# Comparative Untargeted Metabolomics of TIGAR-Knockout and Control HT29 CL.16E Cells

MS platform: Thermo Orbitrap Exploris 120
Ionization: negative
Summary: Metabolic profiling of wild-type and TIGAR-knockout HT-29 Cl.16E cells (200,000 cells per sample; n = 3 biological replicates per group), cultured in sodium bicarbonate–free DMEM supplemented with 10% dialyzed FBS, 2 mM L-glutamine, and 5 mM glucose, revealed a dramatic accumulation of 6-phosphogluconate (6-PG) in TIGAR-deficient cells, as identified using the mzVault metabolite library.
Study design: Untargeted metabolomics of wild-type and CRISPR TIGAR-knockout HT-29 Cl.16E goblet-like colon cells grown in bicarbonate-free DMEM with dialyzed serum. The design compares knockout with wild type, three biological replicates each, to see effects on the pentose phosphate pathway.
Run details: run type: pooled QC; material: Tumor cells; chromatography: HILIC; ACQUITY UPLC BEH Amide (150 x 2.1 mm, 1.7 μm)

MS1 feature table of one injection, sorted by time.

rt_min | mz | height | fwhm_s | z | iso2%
5.08 | 364.1178 | 2.2e5 | 3 | - | -
5.08 | 245.9711 | 2.0e5 | 5 | - | -
5.08 | 258.0732 | 1.7e5 | 5 | - | -
5.08 | 177.0340 | 1.4e5 | 3 | - | -
5.08 | 188.0565 | 1.1e5 | 5 | - | -
5.08 | 349.0181 | 1.1e5 | 3 | - | -
5.08 | 175.0183 | 1.1e5 | 5 | - | -
5.08 | 219.5625 | 8.5e4 | 2 | - | -
5.08 | 206.0128 | 7.0e4 | 3 | - | -
5.09 | 307.0337 | 3.0e5 | 2 | 1 | -
5.10 | 293.0992 | 2.9e5 | 2 | 1 | -
5.10 | 377.0654 | 2.5e5 | 3 | - | -
5.10 | 173.0568 | 2.1e5 | 2 | - | -
5.10 | 158.8931 | 1.6e5 | 3 | - | -
5.10 | 203.0497 | 8.4e4 | 5 | - | -
5.10 | 210.0884 | 8.1e4 | 5 | - | -
5.10 | 258.0553 | 5.6e5 | 3 | 1 | 6
5.10 | 162.8935 | 4.1e5 | 3 | - | -
5.10 | 180.0779 | 3.2e5 | 3 | - | -
5.10 | 282.0566 | 2.0e5 | 2 | 2 | -
5.10 | 164.8955 | 1.8e5 | 3 | - | -
5.10 | 155.0285 | 1.8e5 | 3 | 1 | -
5.10 | 260.0888 | 1.7e5 | 2 | - | -
5.10 | 190.0370 | 1.4e5 | 5 | - | -
5.10 | 161.8941 | 1.3e5 | 3 | - | -
5.10 | 153.0670 | 1.3e5 | 5 | - | -
5.11 | 243.0988 | 5.6e5 | 2 | 1 | -
5.11 | 385.0125 | 3.5e5 | 4 | 1 | -
5.11 | 159.8939 | 2.9e5 | 3 | - | -
5.11 | 156.8948 | 2.2e5 | 3 | - | -
5.11 | 160.8927 | 2.2e5 | 3 | - | -
5.11 | 355.5764 | 1.2e5 | 2 | 2 | -
5.11 | 316.0610 | 9.7e4 | 2 | - | -
5.11 | 359.0159 | 8.0e4 | 2 | - | -
5.11 | 358.0320 | 7.6e4 | 2 | - | -
5.11 | 240.8709 | 4.9e5 | 3 | - | -
5.11 | 238.8701 | 3.5e5 | 3 | - | -
5.11 | 237.8712 | 3.5e5 | 3 | - | -
5.11 | 234.8722 | 3.1e5 | 3 | - | -
5.11 | 270.0732 | 3.0e5 | 8 | 1 | -
5.11 | 356.8811 | 3.0e5 | 2 | - | -
5.11 | 188.0200 | 2.7e5 | 2 | - | -
5.11 | 331.0443 | 2.5e5 | 6 | - | -
5.11 | 236.8704 | 2.0e5 | 3 | - | -
5.11 | 242.8730 | 1.9e5 | 3 | - | -
5.11 | 353.8814 | 1.9e5 | 2 | - | -
5.11 | 290.0453 | 1.5e5 | 6 | - | -
5.11 | 293.0448 | 1.2e5 | 6 | - | -
5.11 | 355.8818 | 1.2e5 | 2 | - | -
5.11 | 364.0815 | 1.2e5 | 2 | - | -
5.11 | 358.8832 | 1.1e5 | 2 | - | -
5.11 | 284.0346 | 8.4e4 | 6 | - | -
5.11 | 341.1461 | 8.2e4 | 4 | - | -
5.12 | 370.0379 | 4.7e5 | 4 | 1 | 9
5.12 | 209.0303 | 4.0e5 | 2 | - | -
5.12 | 191.0197 | 2.9e5 | 6 | - | -
5.12 | 195.9058 | 2.3e5 | 3 | - | -
5.12 | 354.8803 | 2.2e5 | 2 | - | -
5.12 | 323.0189 | 2.1e5 | 2 | - | -
5.12 | 239.8714 | 2.0e5 | 3 | - | -
5.12 | 324.0507 | 1.7e5 | 7 | - | -
5.12 | 350.8825 | 1.6e5 | 2 | - | -
5.12 | 312.8558 | 1.6e5 | 2 | - | -
5.12 | 156.0126 | 1.6e5 | 3 | - | -
5.12 | 309.8559 | 1.3e5 | 2 | - | -
5.12 | 276.0295 | 1.2e5 | 12 | 1 | -
5.12 | 164.0119 | 1.2e5 | 7 | - | -
5.12 | 301.0138 | 1.2e5 | 3 | - | -
5.12 | 211.0725 | 9.9e4 | 3 | - | -
5.12 | 306.8569 | 9.8e4 | 2 | - | -
5.12 | 288.8879 | 8.9e4 | 2 | - | -
5.12 | 174.9470 | 8.3e4 | 3 | - | -
5.12 | 178.8843 | 8.3e4 | 6 | - | -
5.12 | 334.0352 | 8.1e4 | 5 | - | -
5.12 | 196.9035 | 6.8e4 | 4 | - | -
5.12 | 166.9751 | 1.9e5 | 6 | - | -
5.12 | 272.0611 | 1.7e5 | 7 | - | -
5.12 | 262.0028 | 1.7e5 | 3 | - | -
5.12 | 252.9149 | 1.7e5 | 1 | - | -
5.12 | 310.8548 | 1.4e5 | 2 | - | -
5.12 | 257.0238 | 1.3e5 | 3 | - | -
5.12 | 196.8950 | 1.2e5 | 2 | - | -
5.12 | 362.1136 | 1.1e5 | 3 | - | -
5.12 | 335.0195 | 9.6e4 | 3 | 1 | -
5.12 | 192.9113 | 7.3e4 | 2 | - | -
5.12 | 210.9104 | 7.3e4 | 2 | - | -
5.12 | 387.0416 | 7.2e4 | 6 | - | -
5.13 | 342.0247 | 9.0e4 | 5 | - | -
5.14 | 262.0505 | 8.2e4 | 5 | - | -
5.14 | 244.9986 | 7.4e4 | 4 | - | -
5.15 | 382.0556 | 2.9e5 | 3 | 1 | -
5.15 | 300.0396 | 2.2e5 | 3 | - | -
5.16 | 225.0187 | 2.2e5 | 3 | - | -
5.16 | 202.0722 | 5.2e5 | 3 | 1 | -
5.16 | 234.0078 | 1.1e5 | 5 | - | -
5.17 | 277.9977 | 9.3e4 | 2 | - | -
5.17 | 355.0447 | 8.0e4 | 2 | - | -
5.17 | 218.1034 | 7.2e4 | 4 | - | -
5.17 | 344.0052 | 2.2e5 | 2 | - | -
5.17 | 296.0084 | 1.5e5 | 4 | - | -
